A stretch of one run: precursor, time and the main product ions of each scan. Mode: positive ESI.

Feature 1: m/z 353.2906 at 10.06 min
351.2879 : 385
342.1176 : 394
335.1744 : 413
299.2735 : 461
295.1873 : 404
257.0977 : 375
218.1735 : 423
202.9835 : 442
160.1299 : 1000
95.0855 : 461

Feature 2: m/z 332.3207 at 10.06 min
326.9875 : 1000
323.2343 : 900
320.1546 : 483
313.2764 : 517
285.8329 : 550
274.8842 : 584
271.8867 : 817
239.8814 : 667
239.2346 : 800
145.0981 : 650

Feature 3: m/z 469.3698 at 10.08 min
467.5440 : 490
467.2682 : 968
466.5474 : 798
423.7978 : 532
399.2556 : 404
342.1803 : 490
301.0526 : 468
269.1668 : 404
265.9679 : 1000
226.9671 : 426

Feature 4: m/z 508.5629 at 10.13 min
505.4110 : 295
484.3004 : 418
443.3380 : 445
426.7319 : 322
407.1032 : 329
298.3448 : 863
284.3318 : 541
270.3198 : 1000
256.3006 : 774
226.9940 : 295

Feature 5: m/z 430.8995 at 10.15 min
429.3169 : 138
429.2133 : 105
428.2314 : 107
311.2875 : 134
249.1843 : 136
227.9545 : 101
226.9472 : 1000
224.9349 : 105
158.9587 : 200
90.9747 : 92

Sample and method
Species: Homo sapiens
Acquired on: maXis
Preparation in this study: Moist swabs (50% ethanol), extracted in ethanol-water (1:1); reverse-phase C18 LC, ESI positive, Bruker maXis Impact MS/MS.
Run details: method: electrospray ionization (positive), C18 reverse phase, maXis Impact; material: skin swab; clinical group: healthy; extract: ethanol-water (1:1)
Title: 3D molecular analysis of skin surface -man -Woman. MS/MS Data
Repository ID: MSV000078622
